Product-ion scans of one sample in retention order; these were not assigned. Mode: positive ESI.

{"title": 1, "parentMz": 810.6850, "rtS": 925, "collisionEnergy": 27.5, "masses": [86.097,91.953,104.066,146.982,184.074,217.768,229.818,264.269,414.094,519.146,627.501,627.593,751.582], "heights": [19,28,4,22,100,4,5,34,4,5,5,58,20]}

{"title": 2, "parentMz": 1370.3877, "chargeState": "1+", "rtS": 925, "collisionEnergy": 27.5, "masses": [197.237,230.841,285.011,355.071,357.068,359.030,767.664,784.693,931.941], "heights": [33,36,42,100,36,86,43,42,37]}

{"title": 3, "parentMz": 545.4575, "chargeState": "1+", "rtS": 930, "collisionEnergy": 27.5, "masses": [65.044,67.020,90.895,91.952,133.007,135.036,178.020,219.103,275.165,293.176,526.827,541.242,545.458], "heights": [3,3,3,16,3,4,4,6,5,5,4,3,100]}

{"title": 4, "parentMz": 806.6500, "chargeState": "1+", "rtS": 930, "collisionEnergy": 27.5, "masses": [91.949,91.953,96.878,162.999,184.074,232.956,254.016,330.399,387.293,494.881,806.651], "heights": [1,1,1,1,2,1,1,1,1,1,100]}

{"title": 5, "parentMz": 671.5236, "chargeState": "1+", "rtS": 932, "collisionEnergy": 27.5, "masses": [91.949,127.839,167.874,461.313,511.037,529.384,545.461,567.439,577.344,585.450,615.458,671.527], "heights": [11,5,5,5,5,10,5,11,5,15,12,100]}

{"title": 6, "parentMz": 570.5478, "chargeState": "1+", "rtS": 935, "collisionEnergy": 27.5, "masses": [57.070,67.055,69.070,71.086,81.070,83.086,85.102,91.951,95.086,109.102,121.102,203.956,339.061,570.548], "heights": [88,51,55,66,80,59,38,83,77,29,39,30,29,100]}

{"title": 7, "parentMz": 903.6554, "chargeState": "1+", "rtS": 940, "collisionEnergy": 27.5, "masses": [86.097,91.949,91.955,127.851,146.982,184.075,249.794,652.603,776.599,822.171], "heights": [18,18,11,7,16,10,9,100,62,8]}

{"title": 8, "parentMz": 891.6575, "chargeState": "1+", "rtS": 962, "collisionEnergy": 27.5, "masses": [86.097,91.952,146.982,610.333,640.603,747.124,764.597,823.662], "heights": [25,19,14,5,100,5,57,16]}

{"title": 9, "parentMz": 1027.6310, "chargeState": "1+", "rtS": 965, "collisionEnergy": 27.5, "masses": [86.097,91.948,91.954,148.033,277.807,380.035,533.155,640.601,722.167,764.593,823.665], "heights": [23,19,30,17,14,14,16,80,17,100,31]}

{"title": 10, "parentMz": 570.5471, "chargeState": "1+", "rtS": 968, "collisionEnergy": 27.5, "masses": [57.070,58.078,69.070,71.086,75.953,81.070,83.086,85.102,91.949,95.086,109.102,121.102,272.299,504.035,570.543], "heights": [57,24,46,69,33,53,39,35,70,81,40,35,30,44,100]}

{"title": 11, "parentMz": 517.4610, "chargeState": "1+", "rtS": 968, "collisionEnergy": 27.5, "masses": [57.070,66.070,99.119,121.969,193.930,205.159,247.171,263.179,517.464], "heights": [8,5,5,6,5,6,6,6,100]}

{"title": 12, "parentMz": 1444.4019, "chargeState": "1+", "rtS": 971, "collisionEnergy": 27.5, "masses": [241.803,263.726,285.010,355.070,356.072,359.032,398.300,411.848,501.090,1153.441], "heights": [55,57,69,100,75,76,57,64,58,65]}

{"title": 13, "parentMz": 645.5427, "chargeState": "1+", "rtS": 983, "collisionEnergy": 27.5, "masses": [57.070,71.086,85.101,91.948,91.953,93.027,250.785,536.732,645.546], "heights": [41,39,26,26,65,18,20,23,100]}

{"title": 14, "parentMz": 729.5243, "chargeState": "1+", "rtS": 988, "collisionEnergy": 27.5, "masses": [88.078,91.950,156.933,235.897,245.828,266.325,461.360,569.297,661.538,688.583], "heights": [15,100,15,16,21,16,28,17,92,19]}

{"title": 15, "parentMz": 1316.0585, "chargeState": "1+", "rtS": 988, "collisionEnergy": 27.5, "masses": [91.948,91.954,166.154,203.824,210.766,215.194,492.787,625.241,1238.445], "heights": [98,100,52,57,59,61,70,61,76]}

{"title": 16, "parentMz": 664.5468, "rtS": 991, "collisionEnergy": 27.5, "masses": [91.949,260.304,355.323,495.273,496.271,552.335,600.796,664.549], "heights": [83,32,33,53,100,68,38,70]}

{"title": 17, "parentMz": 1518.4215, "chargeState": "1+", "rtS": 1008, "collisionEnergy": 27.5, "masses": [166.268,182.799,225.834,226.989,331.517,355.071,617.412,631.964,751.499,967.297], "heights": [55,62,59,62,70,100,73,65,63,66]}

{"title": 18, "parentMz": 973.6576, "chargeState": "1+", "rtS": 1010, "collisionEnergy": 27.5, "masses": [86.097,91.953,146.983,174.219,275.235,287.896,345.050,640.777,654.617,778.612,837.674,896.151], "heights": [25,25,14,5,6,6,6,7,100,69,23,8]}

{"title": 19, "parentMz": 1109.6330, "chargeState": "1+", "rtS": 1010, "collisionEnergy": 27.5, "masses": [86.096,91.952,238.814,340.091,490.875,523.943,654.619,778.615,837.678], "heights": [23,52,11,13,11,12,100,98,41]}

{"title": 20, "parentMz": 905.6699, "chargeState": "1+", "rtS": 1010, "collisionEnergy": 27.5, "masses": [86.097,91.949,146.982,654.618,778.612,837.682], "heights": [23,7,14,100,62,13]}

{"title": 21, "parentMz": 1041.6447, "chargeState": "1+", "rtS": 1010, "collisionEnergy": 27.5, "masses": [86.097,91.950,146.982,385.167,475.887,654.620,778.610,837.688,1037.205], "heights": [24,30,11,8,9,99,100,40,11]}

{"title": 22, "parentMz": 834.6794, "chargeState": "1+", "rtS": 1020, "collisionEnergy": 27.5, "masses": [91.949,91.955,184.074,399.819,694.153,834.683], "heights": [1,1,1,1,1,100]}

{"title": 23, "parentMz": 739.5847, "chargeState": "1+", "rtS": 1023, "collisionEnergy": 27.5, "masses": [91.951,112.955,167.029,517.429,739.580], "heights": [100,23,25,25,79]}

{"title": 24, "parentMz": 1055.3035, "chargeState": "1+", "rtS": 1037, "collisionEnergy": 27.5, "masses": [73.047,91.058,91.952,167.056,225.044,232.764,239.096,285.012,299.063,300.064,315.751,355.071,359.031,360.030,362.291,938.209], "heights": [22,41,100,56,37,21,61,35,82,23,20,60,40,24,23,28]}

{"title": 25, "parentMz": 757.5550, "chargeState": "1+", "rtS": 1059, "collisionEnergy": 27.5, "masses": [90.977,91.948,91.953,342.890,394.406,461.363,467.414,489.395,689.573], "heights": [10,8,14,7,7,11,18,28,100]}

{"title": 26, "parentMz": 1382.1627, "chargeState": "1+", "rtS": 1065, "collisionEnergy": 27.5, "masses": [411.347,433.328,439.376,461.361,467.411,489.392,493.426,515.407,521.456,543.439,689.572,715.587], "heights": [5,6,6,7,8,5,6,11,8,7,51,100]}

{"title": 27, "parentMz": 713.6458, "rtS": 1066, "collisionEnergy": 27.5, "masses": [59.008,61.080,62.064,91.951,116.901,298.140,698.123], "heights": [24,22,24,100,26,28,29]}

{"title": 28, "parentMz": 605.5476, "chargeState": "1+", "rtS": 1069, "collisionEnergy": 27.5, "masses": [66.054,73.973,75.026,76.000,91.952,93.037,195.865,306.720,365.371,447.882,605.544], "heights": [13,18,17,17,55,19,20,20,18,18,100]}

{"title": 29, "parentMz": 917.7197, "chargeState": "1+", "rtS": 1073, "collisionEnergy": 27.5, "masses": [74.008,91.954,97.393,144.494,181.335,318.454,917.716], "heights": [15,39,16,19,17,20,100]}

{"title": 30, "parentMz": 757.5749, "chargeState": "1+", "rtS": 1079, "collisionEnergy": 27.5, "masses": [57.066,63.000,72.097,91.950,102.940,204.240,212.956,230.799,251.137,293.102,422.080,584.903], "heights": [31,32,36,100,43,40,42,46,48,48,43,51]}

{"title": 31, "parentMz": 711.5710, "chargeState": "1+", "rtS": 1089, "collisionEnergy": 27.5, "masses": [56.025,64.049,91.952,325.215,343.225,591.723,711.575], "heights": [20,23,41,100,61,28,64]}

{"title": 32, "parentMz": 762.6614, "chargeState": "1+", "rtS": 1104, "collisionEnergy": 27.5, "masses": [91.949,121.102,158.118,183.175,184.074,242.189,439.376], "heights": [100,31,32,36,42,32,64]}

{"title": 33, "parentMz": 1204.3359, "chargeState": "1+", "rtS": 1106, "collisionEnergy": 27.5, "masses": [91.950,91.956,110.096,113.856,116.020,299.062,359.029,435.173,474.690,793.807], "heights": [100,36,19,19,18,44,22,21,19,22]}

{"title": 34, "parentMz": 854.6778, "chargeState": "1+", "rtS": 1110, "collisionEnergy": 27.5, "masses": [60.056,84.010,91.954,285.790,569.821,667.199], "heights": [50,28,100,39,33,35]}

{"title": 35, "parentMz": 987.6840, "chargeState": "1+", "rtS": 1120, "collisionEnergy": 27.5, "masses": [91.952,99.121,197.200,373.179,613.366], "heights": [100,26,37,34,32]}

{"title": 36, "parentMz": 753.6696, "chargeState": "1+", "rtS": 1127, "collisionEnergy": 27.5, "masses": [82.016,91.952,184.074,304.911,352.692,569.112,577.159], "heights": [17,52,100,20,23,22,23]}

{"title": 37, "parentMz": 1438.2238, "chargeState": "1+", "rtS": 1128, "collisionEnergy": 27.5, "masses": [439.380,461.361,495.440,517.428,521.459,543.442,717.603,743.618], "heights": [10,11,6,6,11,11,47,100]}

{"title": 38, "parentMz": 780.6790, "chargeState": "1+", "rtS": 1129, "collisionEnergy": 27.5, "masses": [60.056,60.081,91.948,91.954,122.138,128.009,198.839,254.202,477.023,539.623], "heights": [30,100,42,83,32,29,29,33,28,34]}

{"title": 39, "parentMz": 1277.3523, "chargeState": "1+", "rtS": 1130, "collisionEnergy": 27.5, "masses": [91.058,91.948,91.955,109.014,167.056,213.045,225.044,239.096,285.012,299.063,355.072,359.030,1098.874,1209.356], "heights": [49,100,94,28,54,32,38,94,32,87,45,61,36,38]}

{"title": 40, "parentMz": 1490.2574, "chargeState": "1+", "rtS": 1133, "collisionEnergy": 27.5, "masses": [185.233,447.915,546.583,636.223,744.622,769.629,770.631,795.643], "heights": [32,35,30,37,47,100,67,56]}

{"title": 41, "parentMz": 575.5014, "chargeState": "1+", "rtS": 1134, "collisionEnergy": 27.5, "masses": [81.070,91.948,91.953,95.086,403.762], "heights": [88,47,100,44,44]}

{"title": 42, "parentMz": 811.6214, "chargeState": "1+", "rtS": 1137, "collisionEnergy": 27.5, "masses": [56.933,65.942,91.948,91.954,184.074,304.339,365.804], "heights": [24,28,62,93,100,32,32]}

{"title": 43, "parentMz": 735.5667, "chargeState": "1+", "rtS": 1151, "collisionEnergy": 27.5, "masses": [91.955,98.107,126.016,132.958,176.963,181.862,250.258,367.225,735.563], "heights": [13,16,13,14,15,15,14,100,48]}

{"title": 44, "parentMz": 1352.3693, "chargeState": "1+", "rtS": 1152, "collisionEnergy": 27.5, "masses": [167.056,170.060,205.061,225.044,239.096,240.097,299.062,300.064,326.804,355.071,356.072,359.029,478.440], "heights": [56,22,20,51,92,24,100,22,19,35,27,49,25]}

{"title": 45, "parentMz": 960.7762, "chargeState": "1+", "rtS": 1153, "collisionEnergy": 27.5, "masses": [91.948,91.954,140.053,145.840,202.039,247.200,254.743,275.245], "heights": [90,100,42,46,44,46,59,48]}

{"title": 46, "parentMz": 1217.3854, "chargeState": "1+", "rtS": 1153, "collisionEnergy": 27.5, "masses": [89.962,91.947,91.953,111.994,155.096,167.057,225.044,226.044,239.095,294.178,299.061,354.987,779.349], "heights": [26,28,80,24,26,40,69,28,100,29,59,29,29]}

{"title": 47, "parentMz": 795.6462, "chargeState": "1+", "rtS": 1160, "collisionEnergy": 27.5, "masses": [82.994,91.953,146.034,331.314,354.865,532.628,795.643], "heights": [27,100,32,30,27,26,98]}

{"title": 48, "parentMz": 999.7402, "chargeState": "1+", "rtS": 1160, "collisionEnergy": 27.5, "masses": [91.953,131.834,198.833,211.913,322.191,352.234,390.243,549.629,758.619,999.732], "heights": [85,26,27,23,25,25,25,27,28,100]}

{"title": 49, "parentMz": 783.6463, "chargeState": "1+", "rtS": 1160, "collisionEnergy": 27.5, "masses": [61.084,73.963,91.951,174.199,184.074,205.986,228.222,427.718,658.292,675.118,783.648], "heights": [19,19,100,20,66,22,24,27,28,25,90]}

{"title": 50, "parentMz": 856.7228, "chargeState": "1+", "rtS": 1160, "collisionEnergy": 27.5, "masses": [91.951,226.101,290.700,458.969,537.489,778.941], "heights": [100,25,20,27,33,26]}

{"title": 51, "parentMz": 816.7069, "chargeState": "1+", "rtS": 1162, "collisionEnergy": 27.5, "masses": [57.070,60.027,67.055,81.070,91.948,91.954,95.086,109.101,121.102,123.117,135.117,184.074,519.444,575.500,728.323], "heights": [31,27,30,60,56,97,82,53,55,39,48,100,53,38,36]}

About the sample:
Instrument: Thermo Q Exactive Orbitrap
Study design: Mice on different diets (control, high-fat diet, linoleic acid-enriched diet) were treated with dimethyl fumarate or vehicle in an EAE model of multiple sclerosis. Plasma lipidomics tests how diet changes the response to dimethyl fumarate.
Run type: pooled QC
Run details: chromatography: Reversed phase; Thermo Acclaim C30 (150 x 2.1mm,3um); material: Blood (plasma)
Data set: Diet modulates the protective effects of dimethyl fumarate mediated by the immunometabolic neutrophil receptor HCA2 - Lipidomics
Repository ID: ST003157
